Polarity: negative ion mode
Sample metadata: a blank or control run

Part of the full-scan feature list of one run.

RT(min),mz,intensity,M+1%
13.79,167.020,5.7e4,-
13.79,381.201,5.2e4,-
13.79,155.045,4.1e4,-
13.82,140.964,5.7e4,-
13.86,153.029,6.7e4,-
13.86,231.998,6.0e4,-
13.86,171.013,5.5e4,-
13.86,111.007,3.7e4,-
13.89,169.122,5.0e4,-
13.89,173.044,4.6e4,-
13.92,125.002,1.0e5,-
13.92,133.085,6.1e4,-
13.92,99.007,5.6e4,-
13.96,328.924,1.2e5,-
13.99,153.091,4.1e4,-
14.03,160.510,9.0e4,-
14.03,277.183,8.0e4,-
14.03,124.994,7.2e4,-
14.03,140.034,6.3e4,-
14.03,170.017,5.7e4,-
14.06,229.047,6.2e4,-
14.06,118.007,5.6e4,-
14.06,124.002,5.1e4,-
14.06,126.008,4.5e4,-
14.09,90.026,6.8e4,-
14.09,76.968,4.7e4,-
14.09,114.935,4.3e4,-
14.13,141.936,7.0e4,-
14.13,330.027,4.7e4,-
14.13,99.044,4.6e4,-
14.13,155.045,4.3e4,-
14.16,124.993,8.9e4,-
14.16,270.026,6.8e4,-
14.16,185.028,6.8e4,-
14.16,138.942,6.7e4,-
14.16,122.966,6.3e4,-
14.16,92.024,6.0e4,-
14.16,108.044,5.9e4,-
14.16,152.045,5.0e4,-
14.16,172.096,5.0e4,-
14.20,253.019,4.6e4,-
14.20,154.958,4.5e4,-
14.23,248.079,8.0e4,-
14.23,279.232,6.9e4,-
14.23,222.028,6.0e4,-
14.27,118.941,7.4e4,-
14.27,156.101,5.4e4,-
14.27,396.024,4.9e4,-
14.27,295.020,3.7e4,-
14.30,260.872,9.7e4,-
14.30,128.070,7.6e4,-
14.30,183.101,6.1e4,-
14.30,179.009,5.8e4,-
14.30,210.025,5.5e4,-
14.30,127.050,4.8e4,-
14.30,377.016,4.3e4,-
14.30,368.054,4.0e4,-
14.30,260.041,3.8e4,-
14.33,149.009,6.7e4,-
14.33,139.050,6.6e4,-
14.33,206.030,5.6e4,-
14.33,88.047,5.3e4,-
14.33,189.023,5.0e4,-
14.33,243.024,4.8e4,-
14.33,343.032,4.6e4,-
14.33,162.029,4.3e4,-
14.36,111.936,8.4e4,-
14.36,165.006,4.9e4,-
14.36,162.955,4.2e4,-
14.40,118.007,5.8e4,-
14.40,126.018,5.7e4,-
14.40,142.086,5.2e4,-
14.40,158.924,4.7e4,-
14.40,116.024,4.7e4,-
14.43,214.061,6.8e4,-
14.43,305.032,5.8e4,-
14.46,235.010,1.2e5,-
14.46,124.050,5.2e4,-
14.46,141.029,4.6e4,-
14.46,172.104,4.4e4,-
14.46,90.008,4.2e4,-
14.50,251.024,6.3e4,-
14.50,144.029,5.4e4,-
14.54,240.999,5.7e4,-
14.54,110.071,5.4e4,-
14.57,149.988,8.6e4,-
14.57,160.060,5.1e4,-
14.57,79.955,4.8e4,-
14.57,187.132,4.8e4,-
14.60,160.511,9.0e4,-
14.60,213.148,8.2e4,-
14.60,199.096,7.1e4,-
14.60,216.999,6.8e4,-
14.60,118.007,5.0e4,-
14.63,318.857,1.7e5,-
14.63,110.006,7.0e4,-
14.63,169.122,5.8e4,-
14.63,116.042,3.4e4,-
14.66,145.122,5.7e4,-
14.66,154.958,4.8e4,-
